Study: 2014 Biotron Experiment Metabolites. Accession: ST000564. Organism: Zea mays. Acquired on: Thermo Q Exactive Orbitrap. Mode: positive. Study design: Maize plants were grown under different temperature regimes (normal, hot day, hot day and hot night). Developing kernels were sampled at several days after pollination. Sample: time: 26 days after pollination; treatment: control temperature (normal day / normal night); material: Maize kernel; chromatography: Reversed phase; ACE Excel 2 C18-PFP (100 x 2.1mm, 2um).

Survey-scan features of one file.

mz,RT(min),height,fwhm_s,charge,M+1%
124.0396,1.18,2.1e5,3,-,-
155.9938,1.18,1.1e5,10,-,-
240.9631,1.18,8.4e4,11,-,-
214.9667,1.18,8.4e4,10,-,-
130.9822,1.19,7.2e5,9,-,-
279.0548,1.19,1.5e5,6,-,-
181.9929,1.19,1.0e5,12,-,-
131.1182,1.20,3.0e5,8,-,-
126.0666,1.20,1.2e5,10,-,-
119.0839,1.20,1.1e5,9,-,-
132.9778,1.20,8.3e4,10,-,-
232.9774,1.20,8.3e4,12,-,-
175.0077,1.20,6.5e5,7,2,13
428.0364,1.20,4.1e5,9,1,13
158.9771,1.20,3.0e5,10,-,-
187.0576,1.20,1.2e5,9,-,-
79.5203,1.20,1.1e5,14,-,-
247.0426,1.20,9.8e4,25,-,-
189.0507,1.21,2.2e5,11,-,-
215.0165,1.22,2.2e5,11,-,-
129.0185,1.22,1.9e5,10,-,-
166.0263,1.22,1.1e5,9,-,-
254.0086,1.22,9.8e4,12,-,-
199.0214,1.23,1.5e6,10,1,6
194.0660,1.23,3.4e5,9,-,-
149.0238,1.23,2.5e5,10,-,-
95.0135,1.23,1.3e5,10,-,-
239.0144,1.23,1.2e5,10,-,-
590.0894,1.23,8.6e4,13,-,-
113.0238,1.23,5.9e5,286,-,-
91.0282,1.23,2.0e5,11,-,-
210.0610,1.23,1.4e5,10,-,-
271.9852,1.23,8.8e4,9,-,-
141.0185,1.24,9.6e5,10,1,7
126.0078,1.24,2.3e5,10,-,-
196.0132,1.24,1.6e5,8,-,-
128.5103,1.24,1.4e5,10,-,-
135.0129,1.24,9.0e4,9,-,-
276.9641,1.24,8.2e4,10,-,-
146.5208,1.24,3.0e5,10,-,-
138.0173,1.24,1.6e5,10,-,-
260.9921,1.25,2.5e5,10,-,-
349.1104,1.25,1.7e5,15,-,-
81.5213,1.25,1.7e5,10,-,-
221.0033,1.25,1.0e5,10,-,-
321.1155,1.26,3.6e5,11,1,14
247.0788,1.26,1.8e5,9,-,-
127.0755,1.26,1.4e5,6,-,-
345.0761,1.27,1.6e5,7,2,26
193.0022,1.27,8.1e4,8,-,-
103.5211,1.31,2.1e5,7,-,-
115.0290,1.31,1.7e5,7,-,-
211.1053,1.31,9.3e4,5,-,-
126.0553,1.31,1.6e5,3,-,-
135.0032,1.32,1.1e5,6,-,-
81.5213,1.33,2.0e5,3,-,-
174.9918,1.33,1.6e5,8,-,-
325.0435,1.34,1.5e6,6,1,10
347.0255,1.34,4.4e5,5,1,9
130.0867,1.35,5.7e5,12,1,6
191.0487,1.35,2.1e5,11,-,-
278.0637,1.36,1.0e5,9,-,-
219.0975,1.37,2.8e5,9,-,-
261.0582,1.39,2.1e5,11,-,-
331.1497,1.39,1.3e5,4,-,-
148.0428,1.39,1.2e5,7,-,-
88.5256,1.39,1.1e5,18,-,-
249.0713,1.40,1.4e5,8,2,32
357.0771,1.40,1.1e5,9,-,-
295.1025,1.40,1.5e5,6,-,-
149.0239,1.40,8.7e4,4,-,-
492.1936,1.41,7.2e5,7,1,20
494.1391,1.41,1.7e5,4,2,43
265.5480,1.41,1.0e5,7,-,-
559.1196,1.42,1.1e5,7,-,-
189.1234,1.42,8.5e5,6,1,8
291.1051,1.42,1.3e5,11,-,-
513.1233,1.42,9.2e4,9,-,-
265.0460,1.43,4.3e5,8,1,27
200.9724,1.45,5.1e5,267,-,-
172.9773,1.45,4.6e5,8,-,-
177.9562,1.45,3.5e5,7,-,-
149.9614,1.45,2.7e5,7,-,-
181.9929,1.45,1.9e5,7,-,-
164.0298,1.45,1.5e5,7,-,-
167.9717,1.45,1.3e5,7,-,-
173.9850,1.45,1.2e5,6,-,-
149.0029,1.45,1.1e5,7,-,-
172.0187,1.45,9.3e4,7,-,-
139.0185,1.45,9.2e4,7,-,-
191.9718,1.45,8.5e4,5,-,-
141.0142,1.45,2.4e5,8,-,-
140.0021,1.45,8.9e4,6,-,-
155.9745,1.46,2.1e5,7,-,-
116.9864,1.46,9.4e4,7,-,-
169.0088,1.46,8.1e4,8,-,-
158.9769,1.46,4.0e5,8,-,-
150.1065,1.46,1.1e5,2,-,-
158.0126,1.46,8.1e4,7,-,-
162.9916,1.47,1.6e5,7,-,-
